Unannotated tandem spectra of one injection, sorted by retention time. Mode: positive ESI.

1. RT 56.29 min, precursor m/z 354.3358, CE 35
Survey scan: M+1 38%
337.3013 4
336.2833 24
326.3941 100

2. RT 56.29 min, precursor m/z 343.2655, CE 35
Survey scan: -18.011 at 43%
325.2901 100
324.3403 31
307.1649 6

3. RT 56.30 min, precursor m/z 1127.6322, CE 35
1118.4019 40
1110.0203 35
1099.8174 69
1034.8169 100
991.6296 87
895.4913 25

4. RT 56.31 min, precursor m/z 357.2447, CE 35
340.4002 11
339.3756 100
321.2244 8
315.9244 8
314.3664 6

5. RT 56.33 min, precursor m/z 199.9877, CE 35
158.8634 100

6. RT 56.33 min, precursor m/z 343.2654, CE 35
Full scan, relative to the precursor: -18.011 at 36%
325.3338 100
307.3468 6

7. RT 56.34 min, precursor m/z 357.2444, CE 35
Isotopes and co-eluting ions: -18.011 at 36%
339.3645 100
328.4020 5
321.3900 6
320.7408 4
315.7969 10

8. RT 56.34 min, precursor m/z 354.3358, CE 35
336.2025 24
326.4012 100

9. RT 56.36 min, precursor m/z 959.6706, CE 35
955.0793 27
942.2532 9
941.5587 87
940.9557 37
937.4191 33
927.3538 21
923.2951 12
915.2692 13
904.4619 26
901.6691 23
882.0887 20
869.4491 7
815.5904 18
786.4827 20
746.6634 100
369.0167 27

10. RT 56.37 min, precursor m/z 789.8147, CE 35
772.6407 100
771.6776 97
762.0093 34
749.0783 33
743.4671 17
693.3965 49
686.6284 11
683.3980 23
640.6252 20
596.3893 13
522.0380 39
520.5847 25
507.5596 27
414.9579 34
281.2441 38

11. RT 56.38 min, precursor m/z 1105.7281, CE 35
1094.3387 100
1087.0938 55
1060.4366 43
1058.7075 42
1015.9110 16

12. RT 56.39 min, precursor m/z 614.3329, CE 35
606.3157 11
604.9667 14
599.4091 6
597.5056 100
596.4749 80
595.7337 87
578.1900 10
572.2269 68
569.1318 5
568.4965 20
567.7061 17
555.9873 10
526.2503 8
525.1583 16
524.4217 9
521.1364 10
510.1964 5
415.3314 14
380.1768 13
363.2001 5
345.3204 6
344.3175 13
323.3139 9
315.2821 13
311.2821 16
287.0410 12
251.1276 11
218.7830 15

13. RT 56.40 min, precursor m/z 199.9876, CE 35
158.8548 100

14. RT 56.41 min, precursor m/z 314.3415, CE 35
296.3523 100
286.3544 54
273.1036 7

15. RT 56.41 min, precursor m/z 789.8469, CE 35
779.0492 84
773.3361 48
772.3776 89
771.7347 100
771.0473 81
744.2430 31
740.1716 91
734.8091 15
733.9014 30
730.1464 48
715.9440 22
709.3310 25
703.6459 25
609.7448 92
583.2222 26
461.0040 31
443.2486 25
442.2809 19
430.4509 34
412.2361 32
287.1947 53
255.1877 22

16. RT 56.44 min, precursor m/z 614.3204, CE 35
602.9467 27
597.2221 62
596.3720 100
595.3872 57
579.4678 22
577.5022 9
572.5946 8
571.6030 12
570.8273 16
569.4449 10
555.6976 13
553.0478 19
551.0195 20
549.3316 9
520.1626 12
508.2367 32
481.7355 24
464.4841 27
417.7652 9
381.4400 9
367.1335 15
358.2257 12
335.4094 15
315.1932 21
313.2437 9
288.3532 9
271.0686 13
220.8347 12

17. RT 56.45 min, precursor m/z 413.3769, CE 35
395.4220 100
377.3282 6
372.1624 7
301.2313 19

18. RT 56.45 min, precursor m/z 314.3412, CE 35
296.3427 100
273.0502 8

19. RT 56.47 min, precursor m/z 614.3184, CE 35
597.2546 40
596.1322 100
594.8055 15
590.8416 7
583.4835 7
577.0957 6
572.3140 5
569.4906 10
568.8309 4
567.7133 15
558.1802 16
553.7908 8
546.7037 7
539.1753 14
533.3465 6
525.3620 5
514.3458 4
509.1871 7
498.9816 7
474.9487 5
464.7483 6
381.2798 6
365.2104 6
360.4105 14
339.1141 5
314.3006 10
293.2215 4

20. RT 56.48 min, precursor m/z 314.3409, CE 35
296.3554 100
286.3088 35
273.1222 10

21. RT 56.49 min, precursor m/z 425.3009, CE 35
408.3440 12
407.3789 100
405.1073 7
396.4366 6
389.2275 13
384.2318 6
383.2642 5
381.1702 10
379.2682 15
369.3350 9
367.1573 17
365.3115 6
363.2439 5
315.2858 4
299.1852 7
282.9923 5
281.3109 5
271.3090 5
267.2428 9
241.1215 8
233.0190 6
205.1066 6

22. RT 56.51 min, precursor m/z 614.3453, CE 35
606.2200 10
597.0202 66
596.2298 100
595.2552 49
591.3270 11
584.9006 8
583.1776 8
578.1995 8
576.7028 18
574.4096 6
573.6534 6
572.8537 6
571.8977 9
569.1309 6
568.3880 13
561.2303 12
553.1970 7
521.2756 14
475.5031 9
461.1924 8
419.0347 7
379.7481 5
343.1331 6
325.1668 8
315.2885 10
303.1016 6
243.0016 20
229.1436 7

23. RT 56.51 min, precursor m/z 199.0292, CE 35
181.0919 9
163.1348 5
157.8933 100
134.9545 8
125.0035 6
121.0711 15
113.9894 11
111.0727 14
107.0447 16
100.0594 9
96.9285 30
95.0067 11
93.0627 11
85.9725 4
83.0577 27
81.0255 15
79.0429 5
71.0203 4
69.0181 10
67.0684 4

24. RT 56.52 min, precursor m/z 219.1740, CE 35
203.1168 100

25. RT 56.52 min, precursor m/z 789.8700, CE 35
772.5452 30
771.3214 47
768.8006 36
765.8089 24
762.4570 100
761.5941 15
753.6505 15
746.7245 41
728.2734 7
715.7040 19
663.1016 7
646.0141 7
634.0576 17
596.1870 19
591.7147 7
580.1302 6
566.7838 7
467.2434 6
456.2752 6
396.9597 20
327.1458 10
315.3093 21
312.1859 9
271.2669 22

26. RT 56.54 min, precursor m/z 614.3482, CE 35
596.9998 28
596.1477 100
593.9637 7
585.3909 10
573.3019 7
570.4833 4
569.7795 8
568.3143 19
563.0001 7
543.4014 9
534.3547 13
529.5395 6
521.5226 5
516.0713 5
512.6685 13
511.8735 7
509.0674 5
474.1506 8
442.7050 14
346.7196 7
307.2563 10
286.8204 7
285.2311 4
271.2037 5
252.1203 4
242.8932 7
204.9740 8
188.9987 6

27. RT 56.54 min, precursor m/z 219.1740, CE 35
203.1065 100

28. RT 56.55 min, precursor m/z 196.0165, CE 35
178.1111 6
177.1743 12
172.9037 5
155.0111 100
152.0452 9
139.0068 15
137.9722 95
124.0257 5

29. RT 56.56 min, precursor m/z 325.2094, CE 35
307.2799 16
269.1790 100
268.1465 100
212.1881 4

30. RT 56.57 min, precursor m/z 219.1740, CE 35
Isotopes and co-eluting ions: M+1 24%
203.1254 100

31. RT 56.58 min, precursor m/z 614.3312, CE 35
598.4100 5
597.3328 15
596.2534 100
593.9542 5
586.1821 5
581.7032 13
568.0010 10
567.4002 5
554.5028 6
540.6932 8
530.8755 8
519.3951 6
517.3467 6
509.5996 21
508.4374 6
504.2985 6
488.9532 8
479.0267 5
459.5308 5
411.0681 5
387.4667 7
316.3203 6
307.2610 14
287.1597 9
243.2214 12
237.1949 7
219.1519 6
213.0002 7

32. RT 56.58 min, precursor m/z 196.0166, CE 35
184.0792 8
178.0226 8
176.9213 11
154.9507 100
151.1508 11
138.9890 12
138.0349 81

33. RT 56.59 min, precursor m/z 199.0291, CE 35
181.0976 11
180.1971 4
163.1645 5
157.8650 100
156.1566 5
139.1322 5
128.1256 8
124.9760 8
121.0607 18
114.0829 12
111.1040 13
107.0320 19
100.0495 11
96.9742 30
94.9887 17
93.0821 15
85.8951 6
83.0761 27
81.0674 11
79.0484 8
72.1064 4
69.0256 17
67.0058 7

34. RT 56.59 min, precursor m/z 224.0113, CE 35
209.9255 6
208.0214 26
207.0185 39
206.1061 7
205.0603 11
200.9378 10
182.9327 100
153.0727 14

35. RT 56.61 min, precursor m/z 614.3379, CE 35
598.5378 13
597.5341 52
596.4270 100
595.3333 64
589.7546 8
586.6667 31
585.4993 12
578.5649 12
572.1233 11
570.3569 16
568.6660 9
567.7584 16
555.2291 37
542.6084 10
527.4619 8
520.6640 11
509.4271 9
429.4604 16
416.4061 12
382.3949 35
359.1505 34
344.7509 16
318.1507 16
299.1399 8
245.2583 12
239.1229 10
233.1685 9
223.0636 15

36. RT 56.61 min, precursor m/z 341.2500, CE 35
323.2403 100
312.3519 11
305.3359 5
299.9232 6

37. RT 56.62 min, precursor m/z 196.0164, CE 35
184.1344 19
178.0602 11
177.0987 11
165.1241 4
163.0003 4
154.9557 100
151.9812 15
150.0186 5
139.0323 16
138.0330 78

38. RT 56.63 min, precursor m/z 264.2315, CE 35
246.1227 5
219.2413 100

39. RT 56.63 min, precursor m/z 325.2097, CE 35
307.1118 20
269.2812 100
268.2289 99
212.1192 4

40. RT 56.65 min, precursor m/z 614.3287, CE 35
599.0019 9
597.4374 33
596.3835 100
595.6919 47
585.9839 6
578.7347 10
578.0731 11
572.7078 7
571.6697 23
568.0673 15
554.0936 23
552.4594 6
538.5217 5
524.9774 8
518.0397 6
511.3621 21
510.3794 10
509.4113 7
507.4170 6
481.5611 13
465.3961 5
444.1603 7
402.2211 7
358.2091 5
309.3405 7
250.3147 10
242.9792 8
228.0699 6

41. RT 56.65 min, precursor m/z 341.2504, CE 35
323.3161 100
313.3140 5
312.3734 9
305.2575 4
247.2410 5

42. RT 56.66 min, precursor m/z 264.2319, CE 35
219.1997 100

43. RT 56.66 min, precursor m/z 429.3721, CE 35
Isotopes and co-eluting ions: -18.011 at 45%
411.4500 100
410.7321 32
359.1411 4
345.1235 6
341.0828 8
327.2277 8
315.3231 8
289.1885 6
275.1580 6
269.9287 5
260.9859 11
253.2988 6
247.2840 4
235.1475 9
233.1512 4
221.2426 6
207.1357 4
199.2138 4
189.2369 5
177.1721 7
175.1649 4
147.0293 4
135.1293 6

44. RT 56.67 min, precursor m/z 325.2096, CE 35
307.3068 18
269.1940 100
268.1244 92

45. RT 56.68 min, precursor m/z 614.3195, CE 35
597.2473 50
596.3700 100
595.6539 38
586.1047 7
585.3405 8
579.1209 10
575.5251 16
572.6496 18
569.6085 12
568.2946 18
566.0165 15
552.4592 10
509.3487 16
474.7942 8
473.7064 7
467.4704 11
459.1355 17
455.3765 9
452.3549 7
427.5162 7
411.2697 14
404.0135 23
381.8082 10
357.3427 11
346.0337 8
344.8743 10
309.3149 10
307.3096 36

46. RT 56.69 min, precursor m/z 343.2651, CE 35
325.3182 100
307.2140 5

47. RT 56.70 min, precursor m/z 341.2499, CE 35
323.2277 100
247.2579 5
135.0890 6

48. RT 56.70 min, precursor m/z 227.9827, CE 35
210.1222 11
186.8722 100

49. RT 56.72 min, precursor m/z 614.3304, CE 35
606.5577 9
604.7733 10
597.6624 27
596.8956 83
595.9002 100
590.7709 7
588.5720 15
578.7763 9
577.9974 11
573.0558 12
569.5856 9
567.7740 45
525.5015 14
522.8494 26
489.3957 12
483.7428 10
481.8228 12
475.3276 7
419.2394 13
409.2896 8
374.1324 18
343.0028 7
335.2183 13
283.2911 8
255.9668 7
243.9008 14
225.2580 11
222.7760 9

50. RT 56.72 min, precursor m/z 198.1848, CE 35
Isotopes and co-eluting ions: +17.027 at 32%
180.1307 29
163.2141 19
156.9301 41
155.9899 14
139.1682 9
135.0851 15
128.1376 27
125.0278 13
124.0209 10
121.1064 38
114.1222 30
111.0176 39
109.0618 12
107.0625 47
105.0722 9
99.9543 35
97.0357 100
95.0746 38
93.0288 29
85.9770 17
85.0379 9
83.0622 81
81.0128 46
79.0254 24
72.0438 15
71.0475 12
68.9810 50
67.0093 14

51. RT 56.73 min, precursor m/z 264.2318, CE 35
219.1700 100

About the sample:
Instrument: LTQ-FT (Thermo Fisher Scientific)
Sample: blank injection
Data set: LC-MS analysis of parsley
